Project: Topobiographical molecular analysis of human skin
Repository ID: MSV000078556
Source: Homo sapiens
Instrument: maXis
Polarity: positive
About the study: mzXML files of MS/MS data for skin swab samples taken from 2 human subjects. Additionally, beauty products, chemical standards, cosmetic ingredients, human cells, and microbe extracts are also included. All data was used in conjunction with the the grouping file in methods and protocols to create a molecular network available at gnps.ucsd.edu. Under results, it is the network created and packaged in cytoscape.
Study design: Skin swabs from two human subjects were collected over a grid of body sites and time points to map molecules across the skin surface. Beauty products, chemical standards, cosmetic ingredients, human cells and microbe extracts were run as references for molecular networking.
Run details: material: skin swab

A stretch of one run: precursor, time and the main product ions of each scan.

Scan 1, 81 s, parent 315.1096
149.058,100%; 177.088,73%; 105.031,53%; 197.063,9%; 151.061,7%; 150.059,7%; 164.074,7%; 185.120,7%; 290.044,7%; 104.963,6%; 178.096,6%; 282.135,6%; 201.153,6%; 133.064,6%; 243.062,6%; 196.001,6%; 202.167,6%; 272.264,6%

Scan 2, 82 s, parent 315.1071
149.058,100%; 177.089,35%; 105.032,32%; 150.061,8%; 106.037,6%; 149.015,5%; 178.093,5%; 144.878,4%; 255.101,4%; 184.123,4%; 209.091,4%; 263.008,4%; 240.117,4%; 252.024,4%; 269.183,4%; 295.008,4%

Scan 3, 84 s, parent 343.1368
163.073,100%; 105.031,46%; 164.077,19%; 106.036,10%; 323.077,6%; 183.096,6%; 300.301,6%; 110.071,5%; 123.041,5%; 295.046,5%; 261.025,5%; 198.089,5%

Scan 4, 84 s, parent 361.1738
163.074,100%; 105.032,42%; 164.078,23%; 106.036,7%; 149.050,3%; 185.074,3%; 321.105,3%; 341.221,3%; 163.136,3%; 167.071,3%; 199.058,3%; 110.972,3%; 155.069,2%; 348.157,2%; 342.235,2%; 263.195,2%; 284.132,2%; 299.068,2%

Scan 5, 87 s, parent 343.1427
163.073,100%; 105.032,38%; 164.075,18%; 183.098,9%; 106.034,5%; 141.002,5%; 230.071,5%; 156.091,5%; 126.087,5%; 193.153,5%; 295.090,4%; 127.031,4%; 326.072,4%; 107.045,4%; 166.977,4%; 281.097,4%; 283.134,4%; 302.050,4%

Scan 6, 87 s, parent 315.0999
149.058,100%; 177.088,47%; 105.031,31%; 150.061,21%; 149.080,8%; 178.091,8%; 123.109,7%; 104.896,6%; 313.164,6%; 91.053,6%; 151.036,6%; 205.075,6%; 227.026,6%; 241.070,6%; 106.037,5%; 251.078,5%; 292.055,5%; 311.066,5%

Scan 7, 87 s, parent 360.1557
163.074,100%; 105.033,39%; 164.077,12%; 106.035,6%; 321.110,5%; 213.011,4%; 165.076,3%; 108.082,3%; 181.093,3%; 229.149,3%; 295.159,3%; 308.903,3%; 343.160,3%; 285.269,2%; 357.252,2%; 239.000,2%; 245.064,2%

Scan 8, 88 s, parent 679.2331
365.134,100%; 337.103,63%; 366.136,22%; 367.135,12%; 338.108,10%; 261.106,7%; 252.059,6%; 590.202,5%; 364.796,5%; 364.952,5%; 160.990,5%; 528.241,5%; 289.898,4%; 367.204,4%; 383.130,4%; 449.108,4%; 167.078,4%; 274.003,4%

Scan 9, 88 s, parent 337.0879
294.230,100%; 306.166,90%; 152.060,77%; 321.325,77%; 125.096,73%; 234.860,73%; 156.093,70%; 105.030,67%; 133.082,67%; 160.987,67%; 299.994,67%; 303.301,67%; 335.098,67%; 230.889,63%; 257.251,63%; 335.214,63%

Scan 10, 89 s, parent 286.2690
117.090,100%; 103.078,67%; 164.077,62%; 195.171,56%; 173.153,53%; 243.227,53%; 251.206,53%; 113.057,51%; 171.009,51%; 226.164,51%; 265.088,51%; 267.154,51%; 271.992,51%; 149.054,49%; 163.077,49%; 109.101,47%; 247.221,47%; 97.101,44%

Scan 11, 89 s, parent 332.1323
149.058,100%; 105.033,39%; 150.063,15%; 167.069,8%; 158.890,5%; 292.909,5%; 105.073,4%; 151.145,4%; 261.099,4%; 131.031,4%; 147.113,4%; 229.161,4%; 251.037,4%; 295.193,4%; 302.061,4%; 188.072,4%; 291.142,4%; 106.030,3%

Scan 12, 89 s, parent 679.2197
365.134,100%; 337.102,54%; 366.137,15%; 338.114,12%; 261.103,7%; 344.153,5%; 429.886,5%; 163.074,5%; 262.963,5%; 365.187,5%; 367.127,5%; 370.212,5%; 425.142,5%; 513.120,5%; 663.492,5%; 361.171,4%; 363.040,4%

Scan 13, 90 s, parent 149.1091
105.032,100%; 106.035,56%; 127.049,33%; 117.034,31%; 107.040,30%; 116.975,25%; 129.959,18%

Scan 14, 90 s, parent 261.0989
132.099,100%; 205.189,57%; 152.139,49%; 156.966,45%; 201.944,45%; 233.072,45%; 247.077,45%; 121.101,43%; 123.116,43%; 203.027,43%; 227.134,43%; 223.101,42%; 243.031,42%; 243.121,42%; 129.052,40%; 155.071,40%; 123.078,38%; 173.975,38%

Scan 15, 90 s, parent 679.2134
365.133,100%; 337.101,64%; 366.137,29%; 338.109,27%; 163.072,19%; 367.144,10%; 150.062,8%; 407.124,8%; 469.236,7%; 613.377,7%; 342.979,7%; 364.940,7%; 365.058,7%; 394.021,7%; 365.199,6%; 368.138,6%; 161.007,6%; 316.128,6%

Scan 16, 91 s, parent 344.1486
163.074,100%; 105.032,89%; 164.075,24%; 185.084,8%; 227.116,7%; 324.938,7%; 137.061,7%; 227.976,6%; 317.094,6%; 292.062,6%; 166.077,6%; 183.092,6%; 299.031,6%; 313.036,6%; 326.201,6%; 163.110,5%; 173.090,5%; 243.981,5%

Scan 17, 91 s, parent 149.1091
105.033,100%; 106.042,19%; 140.026,18%; 112.042,17%; 107.051,17%; 131.924,17%; 132.004,14%; 147.043,14%; 107.084,13%

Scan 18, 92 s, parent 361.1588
163.074,100%; 105.033,44%; 164.076,20%; 116.050,6%; 106.037,5%; 301.137,4%; 149.025,3%; 341.171,3%; 274.065,3%; 164.102,3%; 301.097,3%; 221.071,3%; 279.064,3%; 322.152,3%; 223.095,3%; 161.993,3%; 305.199,3%; 332.211,3%

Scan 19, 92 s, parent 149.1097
105.033,100%; 106.036,25%; 121.027,11%; 126.964,11%; 131.972,11%; 133.002,11%; 98.028,9%; 130.084,9%; 113.057,9%; 132.001,9%; 113.960,8%

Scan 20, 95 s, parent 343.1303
163.074,100%; 105.031,29%; 164.076,12%; 285.175,3%; 168.954,2%; 198.991,2%; 193.037,2%; 274.082,2%; 165.077,2%; 229.110,2%; 239.004,2%; 121.062,2%; 189.088,2%; 301.132,2%; 220.056,2%; 235.058,2%; 305.092,2%; 319.155,2%

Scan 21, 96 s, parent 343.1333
163.074,100%; 105.032,34%; 164.076,16%; 327.080,4%; 317.254,4%; 103.037,3%; 106.035,3%; 165.084,3%; 163.110,3%; 187.114,3%; 324.236,3%; 302.147,2%; 302.980,2%; 315.076,2%; 341.181,2%; 212.098,2%; 311.220,2%; 301.139,2%

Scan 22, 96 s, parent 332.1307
149.058,100%; 105.032,33%; 150.063,14%; 106.036,8%; 151.065,8%; 299.230,7%; 297.198,5%; 109.068,5%; 151.094,4%; 291.193,4%; 137.059,4%; 171.097,4%; 243.035,4%; 314.166,4%

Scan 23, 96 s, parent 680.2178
365.135,100%; 337.103,56%; 366.138,32%; 338.103,25%; 367.140,12%; 340.106,7%; 365.298,7%; 381.109,7%; 408.786,7%; 367.177,7%; 420.906,7%; 361.931,6%; 227.119,6%; 280.012,6%; 149.060,6%; 240.087,6%; 94.086,6%; 241.049,6%

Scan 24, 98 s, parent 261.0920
113.059,100%; 209.150,95%; 132.100,80%; 198.109,78%; 177.023,73%; 123.103,63%; 173.986,61%; 207.101,61%; 135.078,56%; 188.064,56%; 134.094,54%; 206.095,54%; 253.016,54%; 207.038,51%; 121.097,49%; 227.041,49%; 243.230,49%; 169.052,46%

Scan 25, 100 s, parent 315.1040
149.058,100%; 177.088,55%; 105.031,46%; 143.106,8%; 106.037,7%; 150.063,7%; 297.188,7%; 248.903,6%; 287.015,6%; 230.880,6%; 123.043,6%; 258.897,5%; 178.093,5%; 273.260,4%

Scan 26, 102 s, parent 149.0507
105.032,100%; 113.962,26%; 97.062,19%; 116.047,19%; 122.031,19%; 128.984,19%; 117.083,18%; 121.027,16%; 132.003,16%; 129.995,13%

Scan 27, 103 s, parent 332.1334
149.058,100%; 105.032,32%; 150.061,13%; 106.036,6%; 313.201,5%; 151.074,4%; 179.002,4%; 262.973,4%; 235.085,4%; 167.068,4%; 109.062,3%; 153.068,3%; 159.096,3%; 201.125,3%; 246.050,3%; 305.126,3%

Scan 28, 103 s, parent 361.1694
163.074,100%; 105.033,37%; 164.077,17%; 107.034,6%; 165.054,5%; 165.082,4%; 123.076,4%; 307.189,4%; 248.921,4%; 106.035,4%; 314.082,4%; 223.083,3%; 295.077,3%; 172.040,3%; 232.920,3%; 219.001,3%; 327.002,3%; 116.053,3%

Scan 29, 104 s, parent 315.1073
149.058,100%; 105.032,54%; 177.089,36%; 150.061,21%; 159.048,8%; 313.189,8%; 149.087,8%; 123.114,7%; 260.057,7%; 198.142,7%; 209.095,7%; 236.114,7%; 169.080,6%; 298.217,6%; 288.749,6%; 261.183,6%; 289.073,6%; 178.098,5%

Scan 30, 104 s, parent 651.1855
337.105,100%; 338.106,20%; 365.132,10%; 339.106,8%; 298.986,7%; 309.175,7%; 541.455,7%; 215.030,7%; 289.276,6%; 579.150,6%; 303.181,6%; 163.027,6%; 260.111,6%; 298.031,6%; 321.136,6%; 366.128,6%; 513.112,6%; 307.182,5%
